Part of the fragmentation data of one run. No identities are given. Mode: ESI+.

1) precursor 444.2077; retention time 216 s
(93.0729, 21%)
(104.1048, 20%)
(107.0843, 20%)
(111.0790, 22%)
(125.0954, 18%)
(125.1249, 16%)
(127.0782, 17%)
(129.1009, 33%)
(149.0664, 17%)
(149.1294, 20%)
(167.1466, 17%)
(181.0885, 18%)
(185.1551, 17%)
(193.0834, 23%)
(197.1168, 22%)
(211.0690, 19%)
(231.0730, 24%)
(251.9193, 24%)
(257.0178, 24%)
(259.1905, 100%)
(272.1865, 16%)
(329.9279, 23%)
(344.2320, 21%)
(363.2336, 18%)
(379.9242, 18%)
(382.6989, 18%)
(410.7757, 17%)
(417.2141, 23%)

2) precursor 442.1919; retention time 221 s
(98.9831, 12%)
(123.0787, 20%)
(132.1078, 13%)
(137.1369, 15%)
(147.1192, 14%)
(165.1255, 22%)
(173.0191, 13%)
(179.1096, 14%)
(183.1377, 26%)
(184.0727, 100%)
(197.0751, 15%)
(204.1075, 16%)
(207.0437, 12%)
(219.1425, 13%)
(236.9182, 15%)
(252.9251, 12%)
(257.1714, 31%)
(265.1439, 12%)
(268.9261, 16%)
(282.2093, 13%)
(289.9139, 13%)
(308.3263, 15%)
(327.8855, 18%)
(330.1163, 13%)
(336.0512, 14%)
(342.0094, 13%)
(369.1866, 14%)
(410.2197, 13%)

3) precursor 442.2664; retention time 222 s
(95.0857, 8%)
(97.0676, 9%)
(98.9829, 17%)
(99.0443, 9%)
(104.1045, 8%)
(110.0683, 8%)
(113.0913, 8%)
(116.0674, 8%)
(125.0016, 13%)
(136.0806, 8%)
(141.1060, 8%)
(151.0704, 10%)
(173.0215, 8%)
(184.0722, 100%)
(189.1298, 8%)
(201.1495, 8%)
(233.9984, 8%)
(243.1833, 8%)
(252.1403, 8%)
(257.1755, 29%)
(258.1747, 8%)
(270.1690, 9%)
(282.2155, 8%)
(291.3316, 8%)
(295.1553, 8%)
(301.9052, 9%)
(358.0970, 8%)
(358.3607, 9%)

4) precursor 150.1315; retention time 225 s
(89.9276, 4%)
(106.0630, 7%)
(117.0613, 4%)
(120.0820, 28%)
(122.0938, 4%)
(134.0959, 51%)
(135.1041, 100%)
(136.1084, 9%)
(150.1292, 21%)

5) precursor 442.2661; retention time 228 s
(95.0801, 13%)
(116.0484, 13%)
(120.0660, 13%)
(123.1208, 13%)
(130.0731, 15%)
(137.0904, 13%)
(144.9119, 14%)
(147.1207, 15%)
(150.0939, 14%)
(151.0732, 15%)
(182.0570, 13%)
(183.1386, 16%)
(184.0752, 100%)
(185.0823, 13%)
(191.1088, 18%)
(205.1011, 17%)
(211.1331, 13%)
(239.0584, 13%)
(255.1775, 15%)
(257.1740, 21%)
(260.1064, 14%)
(270.1758, 13%)
(331.0140, 15%)
(354.8740, 13%)
(359.3419, 16%)
(361.3857, 18%)
(381.0857, 16%)
(381.2256, 12%)

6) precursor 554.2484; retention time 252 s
(125.0559, 4%)
(137.0582, 26%)
(149.1312, 13%)
(173.0226, 4%)
(181.1287, 5%)
(195.1129, 4%)
(204.1811, 5%)
(205.1964, 5%)
(209.1333, 6%)
(221.1866, 7%)
(231.1750, 16%)
(241.1573, 5%)
(242.1726, 5%)
(249.1858, 19%)
(249.8953, 5%)
(257.0591, 5%)
(277.1786, 100%)
(278.1801, 15%)
(295.1849, 8%)
(321.1522, 5%)
(332.0785, 5%)
(351.2168, 32%)
(352.2201, 14%)
(364.2074, 9%)
(369.2328, 7%)
(370.2213, 6%)
(491.2387, 4%)
(552.3057, 5%)

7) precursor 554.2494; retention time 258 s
(93.0664, 12%)
(157.0478, 16%)
(157.1051, 12%)
(177.1329, 18%)
(181.1176, 23%)
(184.0726, 42%)
(185.0761, 15%)
(206.0933, 14%)
(214.1707, 12%)
(231.1784, 19%)
(241.1544, 13%)
(249.1846, 37%)
(251.1454, 13%)
(252.1715, 15%)
(266.0771, 13%)
(277.1782, 100%)
(278.1831, 29%)
(279.1908, 12%)
(309.1576, 20%)
(341.1292, 11%)
(351.2166, 42%)
(364.2156, 19%)
(366.0678, 14%)
(371.2378, 12%)
(392.4103, 13%)
(422.0564, 14%)
(427.2607, 13%)
(449.7971, 12%)

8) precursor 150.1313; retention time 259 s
(91.0545, 6%)
(107.0726, 4%)
(120.0801, 22%)
(121.0878, 4%)
(122.0936, 5%)
(134.0958, 46%)
(135.1038, 100%)
(136.1073, 21%)
(137.1079, 5%)

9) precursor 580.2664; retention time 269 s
(112.0840, 17%)
(115.0639, 17%)
(135.0008, 19%)
(156.9483, 20%)
(163.0704, 20%)
(183.1133, 18%)
(193.1081, 19%)
(201.1306, 27%)
(203.1415, 22%)
(233.1042, 18%)
(246.1499, 18%)
(248.0896, 18%)
(249.1628, 19%)
(268.1853, 17%)
(285.1873, 45%)
(303.1939, 100%)
(304.1431, 17%)
(304.1987, 21%)
(323.1310, 18%)
(341.1592, 17%)
(359.8692, 17%)
(377.2332, 43%)
(378.2462, 16%)
(395.2486, 33%)
(436.4176, 20%)
(469.7722, 18%)
(483.0204, 17%)
(553.2415, 19%)

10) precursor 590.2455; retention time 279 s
(137.0179, 16%)
(160.0452, 19%)
(171.1144, 17%)
(177.1280, 35%)
(179.0003, 17%)
(184.0708, 22%)
(208.0004, 25%)
(209.1219, 19%)
(210.1131, 20%)
(254.0719, 21%)
(266.1654, 21%)
(277.1819, 16%)
(290.1034, 16%)
(295.2034, 17%)
(305.1299, 18%)
(323.1813, 16%)
(332.1803, 16%)
(349.2007, 18%)
(367.1318, 18%)
(384.2486, 22%)
(393.4172, 22%)
(405.2236, 100%)
(406.2198, 18%)
(407.8727, 16%)
(413.9077, 19%)
(423.2355, 26%)
(503.2031, 34%)
(590.2411, 20%)

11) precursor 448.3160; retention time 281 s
(93.0684, 24%)
(95.0876, 21%)
(109.0621, 22%)
(123.1204, 24%)
(147.1171, 21%)
(158.0811, 49%)
(159.1183, 28%)
(171.1127, 33%)
(185.1288, 29%)
(186.1338, 21%)
(187.1533, 23%)
(199.1495, 27%)
(205.1490, 21%)
(209.1361, 40%)
(213.1630, 64%)
(227.1418, 79%)
(237.0709, 21%)
(239.1826, 23%)
(241.2102, 24%)
(251.1016, 22%)
(255.1703, 37%)
(270.0592, 22%)
(290.1708, 21%)
(319.2384, 77%)
(320.2425, 23%)
(337.2527, 100%)
(338.2511, 22%)
(412.2853, 49%)

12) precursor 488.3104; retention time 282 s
(155.0838, 8%)
(160.1155, 8%)
(175.1205, 8%)
(188.9984, 9%)
(201.1297, 8%)
(212.1023, 9%)
(219.0949, 9%)
(231.2180, 8%)
(242.2004, 9%)
(253.1747, 8%)
(254.1255, 9%)
(266.1813, 8%)
(319.2444, 10%)
(337.2530, 31%)
(338.2458, 9%)
(343.7408, 8%)
(395.2578, 8%)
(396.1135, 9%)
(403.9709, 8%)
(412.2874, 19%)
(413.2654, 48%)
(414.2690, 20%)
(431.3044, 8%)
(456.2477, 17%)
(470.2884, 100%)
(471.2884, 27%)
(474.2516, 9%)
(486.2604, 11%)

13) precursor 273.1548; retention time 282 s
(107.0817, 29%)
(121.0994, 34%)
(140.1101, 28%)
(175.0942, 29%)
(186.0632, 29%)
(187.1071, 29%)
(189.0258, 29%)
(204.1298, 33%)
(206.9781, 30%)
(212.0559, 52%)
(213.0744, 34%)
(231.1460, 45%)
(233.1355, 34%)
(234.7539, 32%)
(235.1281, 51%)
(244.1286, 100%)
(253.1301, 31%)
(254.2072, 28%)
(262.1349, 28%)
(265.9476, 30%)

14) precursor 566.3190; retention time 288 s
(104.1071, 67%)
(129.0555, 15%)
(132.1051, 15%)
(159.1147, 15%)
(169.1025, 16%)
(184.0730, 100%)
(185.0791, 13%)
(193.0306, 14%)
(193.0499, 13%)
(201.0929, 16%)
(223.0986, 16%)
(232.1722, 15%)
(237.1093, 17%)
(245.1391, 17%)
(260.0478, 15%)
(305.1190, 20%)
(307.8819, 18%)
(323.1594, 13%)
(351.2180, 16%)
(364.1744, 16%)
(365.1929, 17%)
(383.4580, 17%)
(384.4290, 13%)
(399.8931, 14%)
(509.2785, 14%)
(534.2766, 18%)
(548.2699, 14%)
(563.1810, 14%)

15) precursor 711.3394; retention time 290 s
(136.0758, 70%)
(173.1299, 73%)
(216.1384, 69%)
(217.0816, 62%)
(234.0378, 60%)
(237.1107, 68%)
(267.1562, 57%)
(293.1208, 68%)
(361.0063, 70%)
(370.8701, 64%)
(410.2469, 83%)
(417.1891, 81%)
(425.0220, 78%)
(451.2886, 93%)
(453.2694, 82%)
(456.1636, 75%)
(469.7158, 70%)
(482.7927, 71%)
(482.8627, 71%)
(492.8894, 58%)
(503.3495, 66%)
(554.0933, 62%)
(558.1107, 65%)
(584.2642, 100%)
(587.2987, 60%)
(592.2963, 61%)
(642.2050, 61%)
(654.8245, 66%)

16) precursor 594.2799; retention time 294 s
(132.1019, 14%)
(171.1054, 13%)
(173.1340, 11%)
(201.1282, 12%)
(207.1454, 12%)
(209.0760, 11%)
(249.1066, 12%)
(249.1726, 13%)
(275.2056, 11%)
(285.1875, 30%)
(286.1863, 14%)
(303.1956, 100%)
(304.1990, 18%)
(305.2126, 12%)
(307.0904, 11%)
(339.2985, 12%)
(368.1433, 11%)
(375.2877, 16%)
(377.2292, 51%)
(378.2330, 21%)
(386.8646, 12%)
(390.2249, 14%)
(391.2100, 11%)
(391.2572, 11%)
(404.9362, 12%)
(409.2562, 25%)
(459.8061, 11%)
(592.3442, 23%)

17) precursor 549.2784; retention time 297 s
(125.0938, 60%)
(202.0652, 45%)
(223.0602, 47%)
(226.1831, 46%)
(232.0451, 64%)
(251.1618, 49%)
(253.0229, 52%)
(259.0798, 51%)
(297.0390, 53%)
(311.0577, 54%)
(311.1736, 61%)
(323.1884, 49%)
(333.2039, 56%)
(337.1498, 47%)
(358.1187, 100%)
(361.1089, 48%)
(368.1353, 50%)
(387.2226, 69%)
(405.2202, 49%)
(435.1643, 50%)
(439.1547, 72%)
(447.2102, 63%)
(451.4922, 50%)
(478.5044, 50%)
(485.3330, 50%)
(487.1147, 48%)
(492.2541, 53%)
(547.2499, 49%)

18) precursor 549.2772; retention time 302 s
(123.0411, 27%)
(137.0552, 14%)
(139.1132, 15%)
(153.0904, 13%)
(175.1577, 14%)
(184.0736, 33%)
(215.1394, 22%)
(235.0563, 13%)
(237.0805, 15%)
(281.1003, 17%)
(307.1078, 13%)
(309.1269, 13%)
(327.1434, 13%)
(338.9063, 14%)
(347.2481, 13%)
(352.9603, 13%)
(355.1322, 14%)
(357.1165, 14%)
(358.1254, 14%)
(359.1452, 20%)
(361.1847, 16%)
(375.3917, 16%)
(389.1932, 19%)
(410.8768, 14%)
(439.1554, 14%)
(441.1738, 16%)
(451.1880, 19%)
(547.2515, 100%)

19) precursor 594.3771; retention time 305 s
(104.1043, 47%)
(105.1106, 13%)
(132.1015, 32%)
(133.0999, 13%)
(181.1232, 13%)
(184.0760, 15%)
(235.1231, 11%)
(274.9213, 14%)
(281.1600, 12%)
(305.2113, 100%)
(306.2141, 18%)
(309.1300, 11%)
(325.1384, 12%)
(379.2536, 29%)
(392.2494, 21%)
(402.8312, 11%)
(412.8958, 12%)
(430.2201, 11%)
(436.1017, 11%)
(450.1862, 11%)
(456.2575, 11%)
(458.8543, 12%)
(479.0528, 13%)
(485.2625, 11%)
(525.7763, 13%)
(540.0919, 12%)
(577.3512, 20%)
(592.3231, 16%)

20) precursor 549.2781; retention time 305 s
(97.0618, 56%)
(104.1087, 56%)
(137.0597, 52%)
(147.1167, 55%)
(172.1207, 56%)
(177.0908, 47%)
(203.1075, 48%)
(223.0958, 54%)
(233.1042, 52%)
(249.1408, 58%)
(259.0780, 48%)
(261.0985, 49%)
(263.0767, 48%)
(310.1386, 50%)
(311.9814, 54%)
(325.0836, 50%)
(332.8986, 47%)
(345.1629, 48%)
(358.1158, 54%)
(363.0058, 52%)
(386.2106, 49%)
(387.2332, 54%)
(441.1700, 84%)
(460.8601, 55%)
(492.2316, 53%)
(527.2056, 52%)
(535.3386, 46%)
(547.2549, 100%)

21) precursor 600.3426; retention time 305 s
(45.0048, 13%)
(104.1033, 23%)
(105.1081, 12%)
(132.1030, 12%)
(137.1320, 11%)
(147.1216, 14%)
(149.0202, 12%)
(151.1095, 12%)
(171.1199, 13%)
(173.0200, 14%)
(184.0743, 100%)
(185.0737, 11%)
(215.1362, 14%)
(217.1286, 12%)
(255.1196, 12%)
(258.1228, 14%)
(265.1369, 11%)
(305.2133, 17%)
(369.2150, 12%)
(380.2416, 12%)
(381.2712, 12%)
(382.1616, 11%)
(390.1041, 12%)
(393.0775, 13%)
(404.1630, 13%)
(414.2759, 12%)
(441.9270, 12%)
(480.0988, 14%)

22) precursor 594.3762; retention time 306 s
(93.0666, 23%)
(104.1050, 67%)
(117.0537, 23%)
(132.1005, 41%)
(141.0919, 23%)
(151.1170, 25%)
(161.1001, 29%)
(199.0243, 24%)
(236.0519, 27%)
(260.0450, 24%)
(264.1238, 24%)
(277.1336, 25%)
(277.2137, 41%)
(283.1024, 24%)
(305.2078, 100%)
(306.2094, 22%)
(319.1334, 24%)
(353.1771, 23%)
(355.0871, 23%)
(379.2452, 51%)
(396.2209, 24%)
(400.1883, 27%)
(411.2757, 33%)
(412.2736, 23%)
(416.2310, 50%)
(421.2278, 23%)
(433.0279, 25%)
(577.3585, 30%)

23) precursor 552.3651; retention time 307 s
(104.1060, 78%)
(105.1082, 8%)
(107.9718, 7%)
(120.0746, 7%)
(132.1009, 57%)
(133.1048, 14%)
(179.1131, 10%)
(184.0755, 48%)
(185.0731, 8%)
(197.0779, 8%)
(205.0838, 7%)
(223.0932, 7%)
(236.1500, 8%)
(247.9803, 9%)
(258.1168, 7%)
(265.1795, 10%)
(309.1131, 8%)
(341.1414, 7%)
(407.9575, 8%)
(412.0719, 9%)
(453.3171, 7%)
(464.8428, 11%)
(531.2584, 7%)
(534.3436, 100%)
(535.3456, 52%)
(536.3481, 12%)
(549.2679, 12%)
(550.2734, 23%)

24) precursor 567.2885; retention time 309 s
(137.0552, 18%)
(167.1082, 15%)
(205.1208, 16%)
(219.0569, 20%)
(255.1231, 18%)
(260.0804, 16%)
(277.1072, 18%)
(277.1403, 15%)
(307.1426, 14%)
(310.2091, 16%)
(332.0970, 16%)
(337.1610, 15%)
(358.1221, 23%)
(370.0435, 19%)
(385.1793, 16%)
(391.1194, 18%)
(411.1614, 27%)
(413.1377, 28%)
(426.1560, 17%)
(428.0027, 17%)
(439.1597, 89%)
(440.1605, 59%)
(441.1749, 100%)
(443.1701, 21%)
(460.1859, 18%)
(522.3373, 21%)
(565.2504, 27%)
(565.3663, 15%)

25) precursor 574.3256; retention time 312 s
(104.1087, 12%)
(120.0810, 11%)
(121.0973, 6%)
(124.9958, 5%)
(184.0732, 100%)
(185.0755, 14%)
(256.9412, 9%)
(272.1698, 7%)
(293.1723, 6%)
(296.0896, 7%)
(322.0552, 5%)
(322.9988, 7%)
(335.1754, 6%)
(343.0809, 7%)
(346.9920, 7%)
(371.1197, 5%)
(375.1640, 6%)
(383.2091, 6%)
(385.1048, 6%)
(403.1516, 6%)
(410.4732, 7%)
(432.4274, 6%)
(443.9838, 8%)
(448.2140, 7%)
(453.1852, 6%)
(463.2260, 6%)
(557.1996, 5%)
(568.3510, 7%)

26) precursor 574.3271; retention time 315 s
(104.1047, 20%)
(125.0003, 10%)
(125.0915, 8%)
(126.0572, 10%)
(132.1007, 9%)
(160.9983, 8%)
(168.0768, 9%)
(184.0733, 100%)
(184.1085, 8%)
(246.1500, 9%)
(257.0752, 9%)
(319.1795, 10%)
(325.0981, 9%)
(330.1737, 9%)
(333.1748, 12%)
(337.8847, 8%)
(375.2218, 8%)
(377.0861, 8%)
(384.8236, 10%)
(405.2122, 11%)
(410.2272, 12%)
(415.7884, 8%)
(448.2065, 21%)
(449.2139, 11%)
(513.1128, 10%)
(517.2324, 8%)
(531.2898, 8%)
(540.3558, 8%)

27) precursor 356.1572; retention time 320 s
(97.0273, 9%)
(130.9992, 10%)
(147.0319, 17%)
(149.0135, 8%)
(156.0356, 70%)
(158.9955, 18%)
(161.0654, 8%)
(173.0138, 13%)
(177.0057, 13%)
(194.0964, 26%)
(199.0268, 10%)
(201.0092, 11%)
(211.0632, 8%)
(217.0403, 9%)
(219.0187, 8%)
(219.0504, 18%)
(227.0260, 10%)
(228.0553, 54%)
(237.0645, 16%)
(261.0316, 16%)
(275.1213, 100%)
(279.0385, 8%)
(293.0535, 47%)
(294.0568, 8%)
(311.0645, 20%)
(313.1472, 14%)
(321.0499, 17%)
(331.1525, 10%)

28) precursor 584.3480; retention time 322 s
(104.1060, 13%)
(124.9972, 6%)
(184.0730, 100%)
(185.0770, 13%)
(401.2572, 4%)
(568.3295, 7%)

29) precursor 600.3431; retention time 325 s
(104.1090, 10%)
(124.9803, 8%)
(124.9981, 8%)
(137.0552, 9%)
(138.0682, 11%)
(145.0961, 7%)
(158.9644, 8%)
(166.0602, 7%)
(184.0747, 100%)
(187.1073, 7%)
(194.9379, 8%)
(217.1171, 7%)
(258.1006, 9%)
(264.0947, 8%)
(284.1884, 8%)
(291.0465, 9%)
(325.1628, 8%)
(339.1224, 7%)
(360.1376, 11%)
(363.3133, 10%)
(371.1938, 7%)
(399.2412, 8%)
(421.2400, 7%)
(449.3340, 8%)
(456.6830, 7%)
(487.2025, 7%)
(571.0207, 7%)
(600.3362, 10%)

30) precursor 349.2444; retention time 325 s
(95.0842, 27%)
(105.0702, 47%)
(107.0823, 50%)
(109.0996, 45%)
(117.0663, 35%)
(121.1009, 31%)
(131.0848, 54%)
(141.0667, 27%)
(143.0171, 38%)
(145.1000, 59%)
(147.1199, 30%)
(148.1203, 48%)
(159.1148, 55%)
(161.0968, 39%)
(161.1357, 29%)
(167.0196, 27%)
(169.0997, 29%)
(170.0409, 29%)
(171.1160, 67%)
(173.1317, 41%)
(175.1455, 52%)
(187.1536, 27%)
(201.1356, 33%)
(215.1795, 100%)
(216.1797, 36%)
(229.1873, 27%)
(297.1672, 27%)
(299.1823, 43%)

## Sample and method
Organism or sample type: Acropora yongei
MS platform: maXis
This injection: method: C18 UPLC, positive ESI, maXis Q-TOF; extract: 70% methanol; material: coral tissue extract
Title: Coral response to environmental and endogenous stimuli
